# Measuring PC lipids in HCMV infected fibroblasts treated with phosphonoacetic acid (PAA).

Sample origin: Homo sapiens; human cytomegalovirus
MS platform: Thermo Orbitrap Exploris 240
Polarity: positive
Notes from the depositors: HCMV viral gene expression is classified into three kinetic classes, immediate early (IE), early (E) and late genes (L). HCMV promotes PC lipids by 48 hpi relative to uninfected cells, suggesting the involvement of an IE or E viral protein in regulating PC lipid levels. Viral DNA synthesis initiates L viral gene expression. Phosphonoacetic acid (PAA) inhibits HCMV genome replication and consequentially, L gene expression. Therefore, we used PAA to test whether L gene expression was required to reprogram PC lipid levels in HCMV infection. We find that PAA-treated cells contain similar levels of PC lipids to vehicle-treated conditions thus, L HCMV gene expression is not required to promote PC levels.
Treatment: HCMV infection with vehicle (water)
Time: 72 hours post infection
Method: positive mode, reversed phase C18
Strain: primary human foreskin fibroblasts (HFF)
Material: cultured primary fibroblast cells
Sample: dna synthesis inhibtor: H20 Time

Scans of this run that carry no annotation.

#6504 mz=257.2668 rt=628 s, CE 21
Peak m/z          RelativeIntensity
69.965            1
194.010           1
195.012           3
196.005           1
257.267           100

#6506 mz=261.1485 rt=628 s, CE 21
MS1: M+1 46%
Peak m/z          RelativeIntensity
249.253           100

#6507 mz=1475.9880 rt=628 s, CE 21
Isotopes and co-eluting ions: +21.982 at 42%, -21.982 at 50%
Peak m/z          RelativeIntensity
172.814           3
179.879           3
274.969           38
575.502           16
599.503           5
601.519           13
603.534           8
627.534           11
849.464           6
873.459           5
875.477           8
877.502           5
901.495           12
1475.990          100

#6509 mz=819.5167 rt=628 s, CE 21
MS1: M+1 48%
Peak m/z          RelativeIntensity
117.917           81
121.024           94
156.175           100
263.999           81
280.826           82
309.353           82
322.848           91
342.157           90

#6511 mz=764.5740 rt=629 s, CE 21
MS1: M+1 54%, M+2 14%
Peak m/z          RelativeIntensity
102.128           100
764.574           39

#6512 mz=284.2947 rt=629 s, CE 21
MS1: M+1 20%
Peak m/z          RelativeIntensity
284.056           1
284.295           100

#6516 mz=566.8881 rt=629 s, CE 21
Peak m/z          RelativeIntensity
81.927            24
84.118            24
158.964           38
282.279           84
282.298           58
283.283           60
299.306           91
300.309           60
310.310           58
310.331           35
311.314           53
327.337           47
328.341           100
430.913           61

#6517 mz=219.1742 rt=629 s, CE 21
Peak m/z          RelativeIntensity
82.909            2
219.174           100

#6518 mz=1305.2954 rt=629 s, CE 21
Peak m/z          RelativeIntensity
241.212           98
247.154           87
267.928           100
288.174           91

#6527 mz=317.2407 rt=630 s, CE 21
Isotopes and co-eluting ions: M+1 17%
Peak m/z          RelativeIntensity
62.925            11
62.986            13
102.128           100
158.125           11

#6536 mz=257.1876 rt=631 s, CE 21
Peak m/z          RelativeIntensity
63.979            1
149.940           1
176.935           1
194.010           1
195.013           3
196.005           2
197.008           1
239.806           1
257.188           100

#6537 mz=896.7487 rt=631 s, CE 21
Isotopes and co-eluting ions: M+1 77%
Peak m/z          RelativeIntensity
102.128           100
184.073           15
207.998           13
323.352           10
732.768           10
896.738           41

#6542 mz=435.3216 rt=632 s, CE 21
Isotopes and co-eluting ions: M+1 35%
Peak m/z          RelativeIntensity
176.792           41
194.221           39
197.772           36
202.247           36
298.306           43
307.964           37
363.736           40
435.326           100

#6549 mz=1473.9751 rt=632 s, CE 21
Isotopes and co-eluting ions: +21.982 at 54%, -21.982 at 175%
Peak m/z          RelativeIntensity
278.941           100
296.951           71
575.501           73
576.504           45
603.534           56
604.536           45
854.437           45
871.449           57
872.450           82
881.464           50
882.468           49
899.475           73
900.485           87
1473.965          49

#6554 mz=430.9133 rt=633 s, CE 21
Peak m/z          RelativeIntensity
60.081            12
64.978            16
68.055            4
72.004            3
93.959            4
98.984            4
102.128           4
158.964           100
213.968           3
239.163           4
371.104           3
430.914           21

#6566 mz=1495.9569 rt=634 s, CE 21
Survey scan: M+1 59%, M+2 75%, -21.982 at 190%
Peak m/z          RelativeIntensity
225.030           1
303.141           1
599.209           2
621.195           1
875.417           12
876.422           3
903.450           14
904.449           1
921.463           1
1191.718          2
1213.704          4
1219.748          2
1241.727          2
1495.955          100

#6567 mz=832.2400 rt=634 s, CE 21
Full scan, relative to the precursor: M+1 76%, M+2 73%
Peak m/z          RelativeIntensity
184.074           22
221.084           9
239.095           13
249.996           7
281.052           10
299.062           11
355.070           67
359.027           14
371.265           7
390.115           7
415.036           10
782.919           9
832.240           100

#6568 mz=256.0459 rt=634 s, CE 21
Peak m/z          RelativeIntensity
88.076            7
194.009           65
256.046           100

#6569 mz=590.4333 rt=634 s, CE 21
Peak m/z          RelativeIntensity
102.128           100
187.931           24
297.797           27
569.372           30

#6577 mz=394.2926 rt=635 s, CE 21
Peak m/z          RelativeIntensity
149.024           54
150.027           51
151.027           100
209.118           57
212.204           60
239.894           51
394.298           55

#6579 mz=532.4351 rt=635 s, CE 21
Peak m/z          RelativeIntensity
73.065            34
82.964            42
128.877           39
142.123           100
166.828           37
234.131           38
442.813           36
471.226           35

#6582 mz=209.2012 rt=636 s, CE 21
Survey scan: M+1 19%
Peak m/z          RelativeIntensity
149.023           4
167.034           1
209.201           100

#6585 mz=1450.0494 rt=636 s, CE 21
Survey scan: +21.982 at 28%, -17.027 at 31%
Peak m/z          RelativeIntensity
274.969           78
278.940           30
402.960           24
575.502           72
576.507           100
577.510           71
601.521           50
603.534           36
604.539           45
605.542           62
694.502           27
849.466           37
1331.931          24
1433.018          39

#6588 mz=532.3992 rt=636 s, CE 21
Peak m/z          RelativeIntensity
65.079            33
89.932            30
101.899           29
112.926           31
123.940           34
142.123           100
186.937           31
243.241           33
280.217           35
412.870           31

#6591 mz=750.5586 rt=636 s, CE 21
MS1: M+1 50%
Peak m/z          RelativeIntensity
88.112            100
750.558           65

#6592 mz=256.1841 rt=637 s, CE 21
Peak m/z          RelativeIntensity
88.076            1
125.107           1
194.009           6
256.184           100

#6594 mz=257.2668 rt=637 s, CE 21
Peak m/z          RelativeIntensity
132.054           1
195.013           2
196.005           2
204.824           1
257.267           100

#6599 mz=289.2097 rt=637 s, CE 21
Peak m/z          RelativeIntensity
88.112            98
203.085           100

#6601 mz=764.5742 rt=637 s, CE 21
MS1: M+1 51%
Peak m/z          RelativeIntensity
102.128           100
764.574           38

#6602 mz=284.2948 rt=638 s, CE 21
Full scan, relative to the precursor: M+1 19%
Peak m/z          RelativeIntensity
284.056           1
284.295           100

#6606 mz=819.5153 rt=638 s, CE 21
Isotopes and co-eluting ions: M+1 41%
Peak m/z          RelativeIntensity
128.827           52
141.008           44
156.175           100
225.042           47
381.044           43
384.265           46
434.148           44
442.460           46
634.586           71
676.421           47
813.604           47

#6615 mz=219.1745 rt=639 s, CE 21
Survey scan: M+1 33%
Peak m/z          RelativeIntensity
78.965            2
88.087            2
154.157           2
154.821           2
203.085           11
219.174           100

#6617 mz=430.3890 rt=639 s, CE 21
Peak m/z          RelativeIntensity
60.081            10
64.977            15
158.964           100
269.037           6
311.296           6
360.032           4
383.975           4
430.388           11

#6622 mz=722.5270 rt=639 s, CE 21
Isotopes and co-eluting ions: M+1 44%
Peak m/z          RelativeIntensity
150.020           2
202.066           3
275.323           2
349.952           2
495.267           9
537.923           2
551.328           22
599.521           2
607.390           27
608.394           3
610.223           2
663.453           30
722.527           100

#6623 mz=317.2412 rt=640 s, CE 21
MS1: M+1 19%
Peak m/z          RelativeIntensity
85.051            9
102.128           100
133.016           10
265.249           10
308.280           10

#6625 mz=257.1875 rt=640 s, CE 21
Peak m/z          RelativeIntensity
195.012           2
257.188           100

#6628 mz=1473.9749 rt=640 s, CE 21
Peak m/z          RelativeIntensity
274.969           100
296.741           8
575.503           19
601.519           51
603.532           63
604.536           13
629.549           9
849.463           10
850.466           8
875.482           67
877.499           55
1056.319          8
1142.347          8
1322.170          7

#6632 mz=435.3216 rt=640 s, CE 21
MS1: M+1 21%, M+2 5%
Peak m/z          RelativeIntensity
96.006            32
134.876           36
158.026           29
211.900           28
214.145           28
363.857           30
435.326           100

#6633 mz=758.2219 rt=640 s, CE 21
Peak m/z          RelativeIntensity
149.045           8
184.073           24
221.084           5
225.043           6
239.095           7
281.051           13
299.062           25
341.018           7
355.070           10
359.028           11
415.036           16
429.087           11
503.107           10
758.221           100

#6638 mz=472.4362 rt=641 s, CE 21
Peak m/z          RelativeIntensity
68.909            35
102.128           100
111.871           36
193.110           32

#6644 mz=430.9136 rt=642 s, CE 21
Peak m/z          RelativeIntensity
51.030            4
60.081            7
64.978            14
98.984            8
120.037           3
126.005           4
158.964           100
294.939           4
351.029           4
430.917           16

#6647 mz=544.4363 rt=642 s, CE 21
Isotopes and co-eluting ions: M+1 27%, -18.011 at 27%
Peak m/z          RelativeIntensity
158.964           73
219.945           49
227.084           100
342.008           52
393.012           53
494.911           55
528.064           50

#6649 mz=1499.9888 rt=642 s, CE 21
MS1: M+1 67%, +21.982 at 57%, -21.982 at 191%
Peak m/z          RelativeIntensity
168.112           3
278.941           9
296.951           5
599.223           3
601.518           9
603.531           4
727.554           3
871.452           3
879.447           4
881.472           6
897.461           11
899.476           13
1362.000          3
1499.986          100

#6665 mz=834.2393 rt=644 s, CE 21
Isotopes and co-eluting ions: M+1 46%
Peak m/z          RelativeIntensity
137.028           9
137.900           9
172.170           31
184.073           12
202.900           10
251.720           11
325.254           9
355.071           29
357.068           19
458.690           8
545.930           8
747.490           44
834.238           100

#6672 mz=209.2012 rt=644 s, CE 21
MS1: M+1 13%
Peak m/z          RelativeIntensity
149.023           4
167.034           1
209.201           100

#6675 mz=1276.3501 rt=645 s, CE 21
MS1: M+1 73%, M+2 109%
Peak m/z          RelativeIntensity
149.045           8
221.085           20
225.043           13
239.096           10
281.052           15
285.009           7
299.063           18
341.018           8
355.070           29
359.028           7
415.037           9
429.089           14
503.104           5
1276.353          100

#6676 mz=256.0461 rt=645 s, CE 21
Peak m/z          RelativeIntensity
88.076            6
174.106           6
194.009           54
256.046           100

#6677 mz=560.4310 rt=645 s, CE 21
Peak m/z          RelativeIntensity
64.977            43
67.915            26
158.964           100
170.154           32
210.958           27
475.402           39
497.763           28

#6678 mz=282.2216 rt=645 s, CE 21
Peak m/z          RelativeIntensity
108.044           4
136.980           5
148.039           4
152.150           4
241.960           4
282.222           100

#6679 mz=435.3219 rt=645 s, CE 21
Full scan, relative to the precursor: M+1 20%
Peak m/z          RelativeIntensity
109.597           75
129.313           91
131.875           86
133.451           100
135.344           82
144.248           95
162.180           86
173.886           85
180.419           84
187.579           84
290.449           88

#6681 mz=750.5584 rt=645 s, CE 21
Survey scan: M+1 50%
Peak m/z          RelativeIntensity
88.112            100
750.558           58

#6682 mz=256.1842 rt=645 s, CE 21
Peak m/z          RelativeIntensity
125.107           1
194.009           5
256.184           100

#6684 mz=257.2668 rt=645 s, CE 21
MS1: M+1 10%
Peak m/z          RelativeIntensity
54.940            1
195.012           2
196.006           2
246.748           1
257.267           100

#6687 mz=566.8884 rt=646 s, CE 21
Peak m/z          RelativeIntensity
158.964           64
252.072           31
282.279           98
282.299           61
283.282           79
299.306           99
300.310           59
309.327           47
310.310           57
311.314           100
327.338           48
328.341           80
430.912           65

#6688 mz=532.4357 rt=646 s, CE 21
Peak m/z          RelativeIntensity
69.092            31
97.853            33
142.123           100
338.186           35

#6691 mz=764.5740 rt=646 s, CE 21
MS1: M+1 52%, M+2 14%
Peak m/z          RelativeIntensity
102.128           100
764.574           39

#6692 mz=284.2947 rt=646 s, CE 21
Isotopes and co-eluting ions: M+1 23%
Peak m/z          RelativeIntensity
284.056           1
284.295           100

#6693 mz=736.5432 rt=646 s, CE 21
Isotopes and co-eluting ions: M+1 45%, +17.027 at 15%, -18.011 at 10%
Peak m/z          RelativeIntensity
107.132           2
149.031           3
160.201           2
163.069           3
192.085           3
203.086           14
262.998           3
495.268           3
537.978           3
551.328           11
607.390           14
663.455           10
718.745           7
736.543           100

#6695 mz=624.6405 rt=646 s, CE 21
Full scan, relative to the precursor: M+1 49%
Peak m/z          RelativeIntensity
66.940            8
88.112            100
221.084           12
268.218           7
295.103           8
299.305           8
302.950           8
309.326           9
352.898           8
354.006           7
366.071           7
537.532           13
565.565           34
624.634           62

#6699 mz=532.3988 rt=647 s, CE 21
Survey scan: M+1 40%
Peak m/z          RelativeIntensity
142.123           100
164.890           28
273.043           30
503.106           33

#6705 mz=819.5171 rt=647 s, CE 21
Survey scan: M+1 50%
Peak m/z          RelativeIntensity
156.175           100
169.126           57
197.076           56
264.326           58
634.583           52
663.064           55

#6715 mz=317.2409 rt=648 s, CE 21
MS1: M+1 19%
Peak m/z          RelativeIntensity
52.027            10
102.128           100
133.833           9
294.062           10

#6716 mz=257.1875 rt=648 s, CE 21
Peak m/z          RelativeIntensity
134.864           1
195.013           3
196.006           1
257.188           100

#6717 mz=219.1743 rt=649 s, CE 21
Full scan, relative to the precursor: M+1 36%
Peak m/z          RelativeIntensity
71.103            2
115.855           2
164.084           2
177.091           2
219.174           100

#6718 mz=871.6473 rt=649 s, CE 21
Peak m/z          RelativeIntensity
107.899           12
164.214           10
184.074           12
209.201           100
227.836           10
347.971           11
522.462           10
794.328           11
871.643           13

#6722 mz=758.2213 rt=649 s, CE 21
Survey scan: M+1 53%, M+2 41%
Peak m/z          RelativeIntensity
149.045           10
184.073           25
221.084           4
225.043           5
239.095           4
281.051           17
299.061           29
341.018           8
355.071           14
359.029           11
415.037           14
429.088           10
503.105           9
758.221           100

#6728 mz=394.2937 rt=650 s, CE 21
Peak m/z          RelativeIntensity
95.134            51
104.077           48
149.024           59
150.027           69
201.157           39
209.118           100
247.288           51
278.768           42
280.720           41
292.796           46
394.298           63

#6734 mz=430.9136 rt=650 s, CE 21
Peak m/z          RelativeIntensity
60.081            13
64.975            3
64.978            9
73.047            3
98.984            4
135.148           3
153.811           4
158.964           100
168.948           4
430.915           16

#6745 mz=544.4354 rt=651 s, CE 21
Peak m/z          RelativeIntensity
62.959            62
78.900            61
83.102            63
102.128           83
158.964           100
244.051           59

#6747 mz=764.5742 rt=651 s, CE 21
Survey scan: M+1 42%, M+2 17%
Peak m/z          RelativeIntensity
102.128           100
103.131           30
118.159           12
123.074           11
129.947           14
227.772           12
312.203           12
522.463           19
546.446           13
599.548           14

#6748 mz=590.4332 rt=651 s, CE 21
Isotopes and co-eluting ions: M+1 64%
Peak m/z          RelativeIntensity
102.128           100
162.018           14
162.933           17
590.432           41

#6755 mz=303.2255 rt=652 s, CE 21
Peak m/z          RelativeIntensity
88.112            18
102.128           100
106.895           11
108.853           11

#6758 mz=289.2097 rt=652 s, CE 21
Peak m/z          RelativeIntensity
78.922            15
80.048            14
88.112            100
90.977            22
98.137            16
102.868           16
121.917           21

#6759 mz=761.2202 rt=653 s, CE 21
Peak m/z          RelativeIntensity
90.019            2
123.856           2
158.964           3
163.011           2
184.073           100
185.077           4
579.901           2
761.220           23

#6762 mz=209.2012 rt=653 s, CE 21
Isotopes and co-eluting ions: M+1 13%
Peak m/z          RelativeIntensity
127.123           1
149.023           5
167.034           1
209.201           100

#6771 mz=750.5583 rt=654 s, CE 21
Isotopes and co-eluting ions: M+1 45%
Peak m/z          RelativeIntensity
88.112            100
750.558           63

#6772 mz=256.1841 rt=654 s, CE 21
Peak m/z          RelativeIntensity
88.076            1
125.107           1
194.009           5
256.184           100

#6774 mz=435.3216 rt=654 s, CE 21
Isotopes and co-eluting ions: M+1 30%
Peak m/z          RelativeIntensity
67.918            23
71.041            22
216.820           29
346.015           23
357.045           23
435.325           100

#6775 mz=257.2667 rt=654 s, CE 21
Peak m/z          RelativeIntensity
81.884            1
195.013           2
196.006           1
257.267           100

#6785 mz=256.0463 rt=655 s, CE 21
Peak m/z          RelativeIntensity
88.076            7
125.107           8
194.009           61
256.046           100

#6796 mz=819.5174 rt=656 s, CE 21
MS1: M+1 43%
Peak m/z          RelativeIntensity
87.910            76
96.861            71
106.871           74
122.101           64
156.175           100
177.028           73
355.073           66
537.694           79
576.326           82

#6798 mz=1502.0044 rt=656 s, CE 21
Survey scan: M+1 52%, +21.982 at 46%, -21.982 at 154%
Peak m/z          RelativeIntensity
196.831           21
208.401           20
274.972           22
278.940           67
296.951           42
483.882           21
603.533           60
604.538           42
881.465           51
882.468           51
899.481           87
900.480           100
973.207           19

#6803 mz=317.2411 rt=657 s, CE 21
Peak m/z          RelativeIntensity
82.937            13
102.128           100
124.959           11
195.170           12
241.792           11
311.329           12

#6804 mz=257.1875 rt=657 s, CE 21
Peak m/z          RelativeIntensity
71.897            1
94.952            1
95.922            1
97.127            1
194.009           1
195.013           3
219.078           1
257.188           100

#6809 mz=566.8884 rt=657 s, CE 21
Peak m/z          RelativeIntensity
158.964           57
281.296           62
282.279           71
282.298           32
283.283           60
299.307           55
300.309           89
309.327           42
310.310           61
310.331           35
311.314           100
323.143           32
328.340           80
430.913           35

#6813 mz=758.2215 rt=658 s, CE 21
Peak m/z          RelativeIntensity
149.045           8
184.073           18
221.084           8
225.044           4
239.096           7
281.051           15
299.062           25
341.017           6
355.070           9
359.028           14
415.037           13
429.089           13
503.107           9
758.222           100

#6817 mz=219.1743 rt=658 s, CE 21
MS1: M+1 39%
Peak m/z          RelativeIntensity
96.039            2
197.078           3
203.143           2
219.174           100

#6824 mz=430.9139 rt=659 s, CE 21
Peak m/z          RelativeIntensity
60.081            13
64.977            11
83.013            3
98.984            3
142.184           4
158.964           100
229.782           4
267.245           3
430.914           14

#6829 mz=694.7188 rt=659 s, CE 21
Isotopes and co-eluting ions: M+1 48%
Peak m/z          RelativeIntensity
102.128           100
113.984           18
129.825           16
141.135           17
333.970           15
519.501           16
593.598           20
694.716           20

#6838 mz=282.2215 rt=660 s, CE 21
Peak m/z          RelativeIntensity
64.096            4
146.870           4
151.014           4
188.792           5
282.222           100

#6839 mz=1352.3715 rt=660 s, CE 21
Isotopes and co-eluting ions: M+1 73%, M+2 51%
Peak m/z          RelativeIntensity
149.045           8
221.084           15
225.043           10
239.094           6
281.051           8
285.009           4
299.061           12
341.017           5
355.069           15
356.069           5
359.029           9
415.034           4
429.088           9
1352.371          100
